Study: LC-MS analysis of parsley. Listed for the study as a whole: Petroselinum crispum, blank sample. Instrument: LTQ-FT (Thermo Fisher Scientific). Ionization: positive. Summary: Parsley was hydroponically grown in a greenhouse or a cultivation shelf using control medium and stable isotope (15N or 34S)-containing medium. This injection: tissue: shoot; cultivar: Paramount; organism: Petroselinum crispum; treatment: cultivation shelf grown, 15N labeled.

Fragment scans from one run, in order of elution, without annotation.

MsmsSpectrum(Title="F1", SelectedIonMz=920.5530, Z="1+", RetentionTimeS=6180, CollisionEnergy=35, mass=np.array([415.1404,491.5930,591.2344,597.6476,601.0031,651.7167,655.5938,667.8365,693.5169,713.6697,721.2020,721.8055,751.5974,752.7371,755.1642,763.5217,821.0430,843.7074,849.7630,857.5293,859.5865,860.6927,875.5076,885.5552,887.5245,901.8052,902.6447,903.9124]), RelativeIntensity=np.array([18,20,20,24,14,16,16,20,15,21,36,15,15,14,15,14,13,19,14,17,43,38,15,90,13,100,54,23]))

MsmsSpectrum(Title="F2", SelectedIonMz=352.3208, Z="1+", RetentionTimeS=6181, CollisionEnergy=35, mass=np.array([317.2941,335.2392]), RelativeIntensity=np.array([8,100]))

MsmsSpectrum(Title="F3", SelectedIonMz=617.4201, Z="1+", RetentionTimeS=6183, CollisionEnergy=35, mass=np.array([209.1645,221.1096,287.2166,303.3650,319.3812,350.2546,418.3478,435.8163,442.8945,445.3956,446.3524,466.3521,475.9099,495.5672,510.3456,523.6577,524.5218,555.6400,557.6431,558.7613,559.6580,567.2611,571.3484,572.4586,574.2767,581.4389,598.5639,599.5911]), RelativeIntensity=np.array([8,20,21,8,8,9,10,8,9,12,8,12,9,11,9,14,15,13,11,24,26,8,17,9,8,10,100,76]))

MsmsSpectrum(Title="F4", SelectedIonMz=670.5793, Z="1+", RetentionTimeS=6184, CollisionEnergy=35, mass=np.array([284.2701,305.2229,314.2064,340.3588,377.2935,412.4840,421.2805,424.2808,462.8356,498.6759,571.0947,580.1431,594.2841,595.8613,610.4599,611.5579,613.0958,614.7731,623.6649,624.7243,627.2339,634.8528,640.1901,642.1872,652.4144,653.0615,653.9092,662.3271]), RelativeIntensity=np.array([14,12,11,15,13,10,13,19,11,24,37,25,10,22,100,27,12,15,16,73,25,21,26,10,61,41,11,34]))

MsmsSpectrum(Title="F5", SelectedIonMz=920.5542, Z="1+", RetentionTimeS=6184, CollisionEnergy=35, mass=np.array([385.2788,589.2883,611.4225,626.3920,645.5847,691.4941,701.6955,721.4109,739.2738,745.9495,748.8114,763.6331,766.8383,769.2844,785.5901,791.6517,792.7759,818.6684,836.8862,845.7104,846.8143,856.3776,875.5487,885.0133,885.6313,901.6428,902.7943,903.6530]), RelativeIntensity=np.array([10,12,10,11,12,14,13,12,11,14,11,13,14,9,13,10,16,9,9,26,9,11,11,9,58,100,35,10]))

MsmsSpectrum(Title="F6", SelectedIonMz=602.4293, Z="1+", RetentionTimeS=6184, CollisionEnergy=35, mass=np.array([193.1754,209.1519,221.1066,222.1673,233.1574,235.2993,263.2846,273.3415,301.3510,319.3445,321.1859,389.4097,392.3784,393.3922,411.3359,420.5010,421.5031,422.2684,433.3825,509.5158,510.3672,543.6879,545.3873,558.4031,559.5945,565.4870,583.5064,584.6675]), RelativeIntensity=np.array([8,8,19,14,8,8,7,7,8,7,8,8,10,28,10,10,13,7,7,22,9,8,18,7,7,13,100,25]))

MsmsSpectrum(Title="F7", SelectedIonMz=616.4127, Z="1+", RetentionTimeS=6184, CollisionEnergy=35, mass=np.array([181.1164,207.1040,211.1652,221.2253,247.0963,275.0725,279.3273,286.8235,299.2852,311.2109,359.3073,387.4783,388.6746,389.4311,407.3712,447.2115,465.4366,505.3984,509.4858,523.4450,524.5307,539.1151,557.6330,558.6240,579.5145,580.5089,597.4711,598.5853]), RelativeIntensity=np.array([6,9,8,28,8,5,5,6,9,6,6,8,6,8,14,9,6,9,10,95,18,6,12,10,19,8,100,40]))

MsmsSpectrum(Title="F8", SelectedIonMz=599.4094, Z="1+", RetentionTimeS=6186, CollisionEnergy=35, mass=np.array([181.0945,203.1812,207.2544,209.1663,221.1336,223.2422,233.2032,235.1780,247.2468,251.2699,263.3215,287.2700,299.3422,313.3117,365.2753,375.3281,377.3804,387.3170,391.3372,413.4223,419.3655,431.3085,507.4429,541.4035,543.4511,563.3716,581.4937,582.5085]), RelativeIntensity=np.array([12,11,12,13,92,13,11,17,12,11,11,16,24,13,22,15,12,18,38,19,46,26,38,11,23,16,100,49]))

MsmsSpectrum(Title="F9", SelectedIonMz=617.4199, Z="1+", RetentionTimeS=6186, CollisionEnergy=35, mass=np.array([221.2110,234.1466,247.3005,275.2823,287.2474,299.3267,352.2885,364.3270,375.3687,390.3938,391.3697,430.3949,431.3342,445.4728,506.3665,510.4818,514.5195,523.7554,524.4827,525.4948,558.4643,559.5338,580.4388,581.4689,585.1650,598.4893,599.5580,601.5504]), RelativeIntensity=np.array([30,7,6,5,10,13,6,7,6,10,8,6,10,12,9,9,12,23,45,11,8,20,9,11,6,100,82,9]))

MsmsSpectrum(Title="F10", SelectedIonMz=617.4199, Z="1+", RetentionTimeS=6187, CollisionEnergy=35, mass=np.array([208.1832,221.0790,223.1725,233.2471,287.2983,299.2329,301.3596,327.3374,352.1993,353.3871,387.2922,391.2920,409.3601,431.4562,446.4767,515.5322,524.6269,525.4663,541.5441,543.4706,557.5432,559.5228,560.4835,581.4595,582.4753,598.8464,599.5209,600.5636]), RelativeIntensity=np.array([4,22,4,5,6,8,4,5,4,4,4,12,4,11,5,4,4,18,4,6,4,13,6,10,5,6,100,56]))

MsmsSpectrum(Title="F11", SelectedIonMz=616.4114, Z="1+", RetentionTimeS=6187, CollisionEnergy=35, mass=np.array([203.0716,207.1290,221.2371,233.0592,247.2795,261.2412,287.2654,299.3367,327.1965,353.2881,363.3616,387.2955,389.3051,407.3124,417.3467,429.4510,457.4558,505.4321,509.3792,523.4429,524.4108,541.4044,557.4619,558.4758,579.4111,580.3930,597.4512,598.5635]), RelativeIntensity=np.array([6,7,25,7,6,6,11,7,7,7,6,11,9,10,6,8,6,10,11,94,20,6,11,8,11,9,100,36]))

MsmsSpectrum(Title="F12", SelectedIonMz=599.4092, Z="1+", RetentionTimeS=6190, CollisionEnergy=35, mass=np.array([181.0325,207.0672,209.2456,221.1746,222.1485,223.2208,247.1781,251.0583,275.2157,287.2336,299.1987,311.3233,313.2250,317.2003,365.3417,375.3115,387.3602,391.3478,413.3690,419.4268,431.3245,432.4135,507.4379,541.4228,543.3316,563.4346,581.4788,582.5941]), RelativeIntensity=np.array([12,17,14,100,14,19,16,12,20,13,32,14,17,12,16,18,25,56,19,42,34,11,21,13,29,14,99,37]))

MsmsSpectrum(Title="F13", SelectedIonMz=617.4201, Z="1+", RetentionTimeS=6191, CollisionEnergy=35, mass=np.array([221.0971,222.1156,234.1403,247.2477,275.2558,287.1566,299.2510,300.3206,352.3508,364.2966,365.3114,388.4155,390.3386,391.3336,408.3477,418.4626,431.4893,445.3533,514.4310,523.6329,524.4633,525.4291,558.5691,559.5530,580.6540,581.5807,598.4406,599.4835]), RelativeIntensity=np.array([38,9,7,9,7,13,13,7,7,8,9,9,8,14,7,8,13,18,8,25,71,21,13,10,8,7,90,100]))

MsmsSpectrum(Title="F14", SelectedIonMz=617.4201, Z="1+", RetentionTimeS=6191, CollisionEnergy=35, mass=np.array([209.1174,221.1396,223.1699,287.2594,299.3068,300.3151,301.3258,313.1605,365.2261,391.3041,413.3721,431.3022,432.4531,446.4068,447.4644,524.4254,525.5167,559.4957,560.5150,581.5001,599.4799,600.4919]), RelativeIntensity=np.array([4,16,6,5,8,3,3,4,3,14,3,17,3,3,4,4,20,9,4,12,100,27]))

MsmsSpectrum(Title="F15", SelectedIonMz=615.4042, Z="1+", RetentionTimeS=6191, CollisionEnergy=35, mass=np.array([203.0731,207.2276,209.1283,221.2666,247.1943,249.2043,263.2683,287.2852,289.1127,311.2287,363.3008,377.2949,387.2949,389.2831,407.3209,411.4932,417.4782,429.3967,445.3686,447.3262,505.5084,509.5395,523.4738,541.4606,557.4823,559.4236,579.4977,597.4437]), RelativeIntensity=np.array([3,4,4,20,5,4,3,5,6,5,5,4,7,8,10,6,5,7,3,5,12,9,100,4,11,4,11,85]))

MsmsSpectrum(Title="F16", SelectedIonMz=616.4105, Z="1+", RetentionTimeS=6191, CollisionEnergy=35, mass=np.array([195.1436,207.1437,211.0984,221.1085,223.1621,233.0574,247.1208,261.2251,285.2783,287.2321,299.2761,311.3095,377.3356,389.3339,407.3193,411.4641,445.4627,505.4953,509.4310,523.4222,524.4391,541.5238,557.4727,558.4625,579.5212,580.4521,597.4725,598.4785]), RelativeIntensity=np.array([5,5,5,28,5,8,8,5,6,10,8,5,5,10,7,5,5,10,9,100,29,7,11,5,9,6,98,42]))

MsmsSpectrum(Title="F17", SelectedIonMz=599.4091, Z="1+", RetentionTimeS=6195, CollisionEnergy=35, mass=np.array([195.0964,203.1595,207.1424,209.1659,221.1564,223.1560,235.2664,247.2051,251.2466,261.2313,275.2462,287.2952,299.3107,313.3316,365.3358,375.2560,377.3743,387.3273,391.2990,413.3212,419.3458,431.3525,507.4420,543.4404,544.4081,563.4745,581.4288,582.5048]), RelativeIntensity=np.array([11,11,12,13,100,17,11,14,11,12,15,12,18,11,14,12,11,26,51,15,37,38,29,25,13,11,79,33]))

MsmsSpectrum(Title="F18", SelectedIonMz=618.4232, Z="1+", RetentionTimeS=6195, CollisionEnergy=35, mass=np.array([209.1821,221.0901,222.0833,223.1649,225.0919,249.2284,287.2757,299.2195,300.3448,301.2583,313.3170,325.3343,365.2532,391.2676,413.5000,431.3744,446.4045,447.4553,524.5765,525.4481,559.5242,560.4980,581.5342,599.4529,600.4594]), RelativeIntensity=np.array([3,15,4,5,3,3,6,8,5,4,5,4,5,13,4,14,3,3,5,20,8,4,9,100,28]))

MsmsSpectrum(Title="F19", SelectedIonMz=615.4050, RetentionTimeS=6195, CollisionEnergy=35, mass=np.array([207.1568,209.1007,221.1420,233.2678,247.2769,249.3130,261.1480,299.2706,311.3709,363.3665,371.4172,377.3942,387.4147,389.3408,407.3393,417.3235,429.3814,435.5170,439.2598,505.4779,509.4462,523.4406,539.4877,541.4594,557.4223,559.5501,579.4804,597.5085]), RelativeIntensity=np.array([5,5,16,3,4,3,3,4,3,5,4,3,7,9,6,4,4,3,3,8,7,100,4,6,7,3,14,74]))

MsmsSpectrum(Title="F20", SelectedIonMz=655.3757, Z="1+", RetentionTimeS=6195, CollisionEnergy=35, mass=np.array([491.4186,505.3877,549.4802,563.4769,597.3847,637.5714]), RelativeIntensity=np.array([4,4,29,42,100,4]))

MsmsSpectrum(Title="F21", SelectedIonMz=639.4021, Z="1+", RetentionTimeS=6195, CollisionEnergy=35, mass=np.array([441.3831,475.4559,489.4575,533.4664,547.5143,581.4753]), RelativeIntensity=np.array([4,5,5,12,18,100]))

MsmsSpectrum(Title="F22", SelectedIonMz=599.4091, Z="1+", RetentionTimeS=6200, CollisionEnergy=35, mass=np.array([197.2110,203.1471,207.1820,209.0150,221.1687,223.2416,233.1886,235.2001,247.1874,249.1358,251.2099,273.2306,275.2607,277.2369,287.3313,299.2865,365.2786,373.3865,375.3679,377.4395,387.3638,391.2791,413.4243,419.3671,431.3837,507.4811,543.5004,581.5922]), RelativeIntensity=np.array([10,10,13,13,100,16,10,9,16,10,18,10,14,10,14,17,21,10,10,16,28,50,18,39,32,38,24,72]))

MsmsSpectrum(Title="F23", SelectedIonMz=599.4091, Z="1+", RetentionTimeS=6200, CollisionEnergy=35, mass=np.array([181.0360,195.1095,197.1590,207.2479,208.1887,209.0698,221.1257,222.0976,223.1418,224.1971,247.0640,300.2798,314.3340,365.2712,366.3723,387.3791,388.3419,391.4117,392.3723,419.2976,420.3698,432.4443,508.3901,509.3149,544.5537,564.4938,582.4783,583.5280]), RelativeIntensity=np.array([10,10,11,14,11,13,79,35,19,13,12,21,14,16,19,14,18,17,36,19,39,27,21,11,26,18,100,37]))

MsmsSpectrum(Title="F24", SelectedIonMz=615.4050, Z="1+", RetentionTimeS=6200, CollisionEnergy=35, mass=np.array([195.1325,203.0455,207.0831,209.1886,221.0923,249.3050,273.2032,275.1560,287.2815,299.1716,325.3198,353.1986,363.3931,373.4100,377.4036,387.4445,389.3797,407.3955,411.3698,429.4533,465.3399,505.4374,509.4405,523.4337,541.5125,557.3793,579.5266,597.4826]), RelativeIntensity=np.array([3,3,4,4,18,4,4,3,7,4,3,4,4,4,4,4,7,6,5,5,4,12,8,100,8,8,12,75]))

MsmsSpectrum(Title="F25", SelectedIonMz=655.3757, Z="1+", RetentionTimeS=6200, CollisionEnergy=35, mass=np.array([457.2372,505.3814,549.3852,563.4776,597.4471,636.5656,637.5688]), RelativeIntensity=np.array([3,3,29,39,100,3,5]))

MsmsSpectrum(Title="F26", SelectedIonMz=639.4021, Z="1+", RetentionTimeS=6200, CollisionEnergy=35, mass=np.array([441.4528,475.3442,489.4739,533.5163,547.4496,581.4682]), RelativeIntensity=np.array([4,4,7,11,17,100]))

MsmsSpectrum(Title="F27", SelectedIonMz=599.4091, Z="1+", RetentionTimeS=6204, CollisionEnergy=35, mass=np.array([181.1310,195.1863,203.2169,221.1828,223.1959,233.2295,235.2713,247.2140,249.2401,251.2540,275.2012,277.2539,287.2958,299.2540,311.2766,313.3145,365.3344,377.3834,387.4308,391.3965,413.4222,419.4447,431.3204,507.4091,541.4139,543.4746,563.4805,581.4619]), RelativeIntensity=np.array([9,9,12,89,15,11,12,17,9,12,11,11,10,26,9,9,14,14,21,38,14,31,26,87,10,25,17,100]))

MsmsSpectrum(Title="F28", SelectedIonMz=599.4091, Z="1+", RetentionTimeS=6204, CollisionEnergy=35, mass=np.array([209.0994,221.0584,222.0598,223.2181,274.1973,275.2203,287.3168,299.2866,300.2454,313.2834,360.3793,365.2875,366.3406,388.2945,392.4340,414.4075,419.3214,420.4583,431.3236,432.3577,444.4336,507.4940,508.4002,509.4991,544.3045,564.4437,582.4449,583.4669]), RelativeIntensity=np.array([13,49,29,14,9,9,9,18,8,10,9,8,11,16,19,8,14,21,9,21,11,20,69,13,12,12,100,26]))

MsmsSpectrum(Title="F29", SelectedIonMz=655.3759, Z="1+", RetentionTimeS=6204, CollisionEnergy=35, mass=np.array([491.3582,505.2487,549.3608,563.4506,597.3710,637.5094]), RelativeIntensity=np.array([5,5,37,44,100,4]))

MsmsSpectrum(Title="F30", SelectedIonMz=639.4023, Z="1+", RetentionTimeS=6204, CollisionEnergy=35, mass=np.array([441.3828,475.4049,489.4755,533.4883,547.4547,581.4742]), RelativeIntensity=np.array([5,5,5,12,19,100]))

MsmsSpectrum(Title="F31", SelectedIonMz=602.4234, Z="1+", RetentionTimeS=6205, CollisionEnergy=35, mass=np.array([207.0945,209.2584,221.1020,222.1394,223.0863,223.9919,288.2303,300.1991,312.2730,313.2481,361.4002,379.4399,392.3412,393.3860,415.4447,419.3934,420.4896,421.3823,433.3057,508.6521,509.4777,510.4103,527.1418,544.5157,545.3809,565.6349,583.4841,584.6115]), RelativeIntensity=np.array([8,11,21,30,19,8,9,15,8,8,12,13,19,12,9,9,13,16,8,20,52,16,8,8,17,16,100,28]))

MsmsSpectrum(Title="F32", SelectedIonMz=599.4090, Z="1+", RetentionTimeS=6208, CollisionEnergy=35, mass=np.array([207.2017,209.0636,211.1462,221.1286,223.2701,233.2124,237.1886,281.3344,299.2665,359.3350,364.0245,365.2958,373.3830,377.3538,387.2627,391.2908,401.2573,415.3599,419.3195,431.4176,441.4511,489.4536,493.5512,507.4063,525.5335,543.4861,563.5637,581.4859]), RelativeIntensity=np.array([4,7,4,26,7,5,5,7,8,4,6,6,4,6,6,9,4,5,7,5,7,5,6,100,4,5,9,47]))

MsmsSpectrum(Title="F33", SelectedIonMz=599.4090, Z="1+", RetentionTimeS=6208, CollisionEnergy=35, mass=np.array([203.0938,207.2630,209.1205,221.1691,222.2294,223.1876,233.1902,286.1206,288.2880,299.3326,300.3372,352.3274,365.3902,366.3345,374.3799,378.2713,391.2988,392.3110,419.4322,420.4543,442.4656,507.4776,508.4323,509.4086,520.4921,564.4991,582.4446,583.5157]), RelativeIntensity=np.array([5,5,6,21,9,6,6,6,5,5,5,5,6,6,6,7,5,10,5,7,6,26,100,22,5,12,78,15]))

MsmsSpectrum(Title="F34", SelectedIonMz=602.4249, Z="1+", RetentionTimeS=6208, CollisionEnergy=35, mass=np.array([207.1530,209.2291,210.1364,221.1561,222.1773,223.1892,233.1891,237.2199,248.2692,249.2639,361.3573,365.4459,366.2598,379.3210,380.2901,392.3196,393.4330,443.4184,491.5010,508.4174,509.4345,510.4559,521.4417,543.4268,545.4005,565.4477,583.4412,584.5740]), RelativeIntensity=np.array([7,7,5,14,17,9,5,5,5,6,6,8,5,6,5,7,6,9,6,37,100,14,7,7,6,12,95,21]))

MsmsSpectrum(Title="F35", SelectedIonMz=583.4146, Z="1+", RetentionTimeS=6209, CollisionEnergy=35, mass=np.array([203.2163,207.1449,221.1189,237.1146,247.0457,259.1505,261.2779,265.2646,283.1736,286.2314,287.1608,301.3505,347.2644,349.3449,357.4291,361.4228,375.4173,379.2618,401.2035,403.4684,423.4824,425.2436,490.4368,491.4863,509.5475,527.5663,547.5726,565.3569]), RelativeIntensity=np.array([5,5,17,5,5,4,5,4,6,4,5,4,4,6,6,5,11,4,4,7,4,5,7,27,6,5,10,100]))

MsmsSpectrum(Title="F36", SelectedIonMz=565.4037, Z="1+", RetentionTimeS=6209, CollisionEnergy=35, mass=np.array([199.1059,245.1379,247.0867,253.1553,279.2174,287.2882,299.2842,312.8817,341.4009,367.3192,407.3160,417.3450,423.4393,434.2007,459.3808,467.5534,473.4308,491.7789,493.3332,506.3757,507.4636,509.1077,509.7189,521.4584,528.6987,529.7226,547.4907,548.4688]), RelativeIntensity=np.array([12,13,16,37,12,16,14,14,16,12,15,12,12,15,23,21,47,19,17,29,64,27,23,14,16,17,100,23]))

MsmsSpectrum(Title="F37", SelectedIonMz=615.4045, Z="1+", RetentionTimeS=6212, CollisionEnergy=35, mass=np.array([203.2061,207.1857,221.0968,222.2099,233.1199,234.2570,286.2081,287.3259,311.2603,312.3588,313.2584,325.2866,377.4629,378.3987,379.3747,390.6971,391.3149,408.4532,523.5667,524.4544,525.4347,537.4736,538.5361,558.4366,580.4461,581.5720,598.4854,599.5009]), RelativeIntensity=np.array([7,6,44,11,8,7,29,22,6,7,10,8,7,8,6,6,12,7,28,100,20,11,6,6,12,11,72,58]))

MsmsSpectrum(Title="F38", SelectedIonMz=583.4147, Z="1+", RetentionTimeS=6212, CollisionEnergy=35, mass=np.array([197.1285,207.1325,209.1608,210.9931,221.1805,235.2428,247.2780,275.3323,287.3130,297.2766,299.3543,301.2672,319.3169,361.4254,365.3779,375.4182,379.3743,385.3602,403.4141,425.4090,490.4470,491.4460,503.4976,509.5065,527.5046,547.5651,564.7097,565.6349]), RelativeIntensity=np.array([6,6,8,6,23,7,8,5,7,7,8,7,5,5,6,17,6,6,8,9,16,37,5,9,7,11,24,100]))

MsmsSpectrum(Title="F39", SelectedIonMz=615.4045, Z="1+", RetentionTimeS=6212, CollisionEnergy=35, mass=np.array([207.1559,209.1750,221.1759,233.1436,249.2438,259.2279,285.1826,286.2224,287.2191,299.3253,311.2452,312.2665,313.1613,359.2729,377.3401,378.3120,379.2824,389.3447,407.4626,441.3250,459.4537,505.4306,509.4936,523.4014,524.4952,579.4780,597.4777,598.4871]), RelativeIntensity=np.array([7,6,27,7,5,5,9,26,9,7,6,11,6,5,9,5,5,10,6,7,5,6,5,100,24,10,54,24]))

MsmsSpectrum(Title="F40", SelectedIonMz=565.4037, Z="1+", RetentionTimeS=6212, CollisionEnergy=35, mass=np.array([180.9776,207.2213,209.1666,211.2252,221.2495,225.2860,235.1633,247.2789,261.2542,271.2463,277.1244,279.2349,287.1680,299.1354,301.1709,311.2609,329.1812,341.3412,357.4254,371.3400,385.2518,459.4310,473.4026,485.4300,508.8772,509.6503,529.3968,547.5498]), RelativeIntensity=np.array([15,23,19,15,50,18,21,23,18,16,17,15,18,19,17,21,21,15,47,16,46,30,100,23,24,46,18,97]))

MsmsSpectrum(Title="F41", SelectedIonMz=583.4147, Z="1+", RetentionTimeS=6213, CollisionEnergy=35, mass=np.array([203.1442,207.1944,209.1754,221.1469,222.1869,247.2555,248.9138,261.2443,277.1980,287.2605,291.3414,295.2397,357.3160,375.4159,376.3058,379.3120,385.2889,401.3779,403.4520,404.4528,425.4243,491.4399,492.5027,509.4344,527.4805,547.4929,565.4754,566.5394]), RelativeIntensity=np.array([6,9,7,26,6,9,7,5,5,7,6,5,11,17,5,8,8,6,10,5,7,32,10,10,7,13,100,41]))

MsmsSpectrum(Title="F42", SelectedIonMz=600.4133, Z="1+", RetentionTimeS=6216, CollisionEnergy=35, mass=np.array([181.0784,207.1653,209.1542,221.1806,223.2261,233.1783,247.2615,259.0853,263.1344,281.1216,299.3236,301.2596,359.3683,364.3852,365.3660,377.3137,391.3760,415.3444,418.8672,441.4721,489.4466,493.4083,507.3948,508.4201,563.5385,564.6297,581.4902,582.5255]), RelativeIntensity=np.array([4,7,5,20,4,5,4,3,3,4,4,3,3,5,4,6,6,7,4,9,5,7,100,35,8,4,52,19]))

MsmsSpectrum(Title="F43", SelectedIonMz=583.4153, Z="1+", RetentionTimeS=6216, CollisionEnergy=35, mass=np.array([209.0746,221.2204,223.1656,233.1684,247.2331,271.2130,273.3213,275.2802,283.3171,287.2587,295.3401,299.3645,301.2949,331.3032,347.3928,357.3933,375.3358,377.1693,403.3784,423.4858,490.5338,491.5540,503.5623,509.4958,527.4728,547.4255,564.9090,565.5469]), RelativeIntensity=np.array([8,39,8,9,7,7,6,7,9,7,8,10,8,7,7,14,30,8,10,8,21,46,6,9,8,18,38,100]))

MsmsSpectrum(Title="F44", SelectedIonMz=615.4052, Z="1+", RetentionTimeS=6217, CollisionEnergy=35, mass=np.array([203.1428,209.1300,221.1097,222.2301,223.1949,233.0435,237.1574,285.2645,286.1751,287.1815,299.2657,312.2128,313.2386,314.3026,353.4075,377.2090,378.2629,379.2947,390.4734,391.3226,523.5866,524.4440,525.4602,537.4978,580.4909,581.4824,598.4953,599.4736]), RelativeIntensity=np.array([7,7,56,8,6,7,6,6,28,18,7,8,10,8,7,9,9,9,9,8,32,100,20,13,14,8,57,47]))

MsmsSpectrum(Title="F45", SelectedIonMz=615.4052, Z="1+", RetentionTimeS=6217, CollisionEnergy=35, mass=np.array([197.2019,203.2020,221.2102,225.2597,233.1468,237.0771,247.2204,273.0516,285.3068,286.3072,287.2183,299.3157,312.2480,313.2676,371.3819,377.3304,389.3155,407.3903,429.3811,439.4390,441.4261,505.5397,523.4357,524.4163,557.4836,579.4572,597.4888,598.4822]), RelativeIntensity=np.array([5,5,23,6,10,5,4,5,11,22,11,5,11,5,5,12,10,6,4,5,6,5,100,24,5,12,54,20]))

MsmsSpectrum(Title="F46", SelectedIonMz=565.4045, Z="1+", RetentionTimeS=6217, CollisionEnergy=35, mass=np.array([171.0245,195.1759,196.9725,207.2196,209.0643,221.2171,235.1236,237.2286,247.2405,249.2411,259.1744,263.2452,265.1761,271.2491,277.1363,289.3048,301.3302,329.2477,331.3304,357.3697,364.2575,385.4267,407.4462,459.5334,473.4075,485.4684,509.5062,547.5767]), RelativeIntensity=np.array([11,9,11,11,14,29,14,10,12,9,10,9,12,11,11,10,14,14,13,23,9,25,12,10,100,11,22,95]))

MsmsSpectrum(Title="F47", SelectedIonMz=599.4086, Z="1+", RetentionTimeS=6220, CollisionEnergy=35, mass=np.array([203.1611,207.1714,209.2144,221.0710,223.2083,233.1123,237.0872,281.2275,287.2552,289.1013,359.2668,364.3439,365.3677,373.3939,391.3604,441.4505,493.3631,507.4281,508.4171,543.5093,563.4971,564.5844,581.4922,582.5308]), RelativeIntensity=np.array([3,3,4,23,4,5,4,5,4,3,4,5,4,4,8,8,5,100,26,3,9,5,45,14]))

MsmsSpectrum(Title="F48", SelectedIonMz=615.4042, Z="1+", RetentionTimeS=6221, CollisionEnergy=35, mass=np.array([207.2271,209.1088,221.1573,233.0282,235.2229,237.1066,249.1412,261.2160,273.2744,285.1466,286.2590,287.3058,299.2682,305.3377,312.1668,377.3049,389.4241,407.3198,429.3732,439.4716,441.4325,505.5375,523.4240,536.3467,557.3940,579.5657,596.3584,597.4853]), RelativeIntensity=np.array([6,5,21,8,5,5,5,5,6,8,21,6,6,5,5,10,9,7,7,5,5,7,100,11,9,11,48,77]))

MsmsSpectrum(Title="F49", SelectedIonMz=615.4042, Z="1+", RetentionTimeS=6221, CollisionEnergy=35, mass=np.array([209.1653,221.1861,222.1893,247.2118,261.3216,285.1912,286.2006,287.2576,297.2018,301.1901,312.2723,313.3402,315.2733,378.3932,390.4409,391.4091,497.5521,506.3498,510.3199,523.6960,524.4590,525.5182,537.6197,558.6924,580.4563,581.5095,598.4842,599.5011]), RelativeIntensity=np.array([7,46,16,7,7,7,23,22,7,7,8,16,7,7,7,7,7,8,7,22,92,21,10,9,13,12,100,66]))

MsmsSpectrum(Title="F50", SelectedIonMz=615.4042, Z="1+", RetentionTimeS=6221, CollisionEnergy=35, mass=np.array([197.1125,206.9804,209.1687,221.1161,233.2668,237.1576,249.1761,261.2408,285.2856,286.2988,287.3356,297.2482,299.2214,311.1048,312.3364,353.4343,377.4376,389.3261,407.3857,429.4825,441.3819,505.4296,523.3961,524.4677,557.5225,579.4849,597.4910,598.5662]), RelativeIntensity=np.array([6,8,8,28,8,6,7,5,8,21,9,6,11,8,12,6,17,9,7,5,7,7,100,27,8,6,80,22]))

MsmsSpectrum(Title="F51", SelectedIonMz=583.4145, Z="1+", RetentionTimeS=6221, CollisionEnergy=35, mass=np.array([195.0730,203.1497,206.9573,209.1349,221.2039,225.2636,247.2060,287.3077,300.1667,301.3338,311.3857,329.3406,349.2144,357.3154,371.4594,375.3705,377.3892,385.4243,403.3503,423.3886,491.4272,492.5583,503.4309,509.4576,527.5523,547.5884,565.4764,566.4511]), RelativeIntensity=np.array([8,6,11,11,20,6,8,6,6,9,6,6,6,8,6,26,6,6,8,9,36,15,6,10,8,15,100,51]))
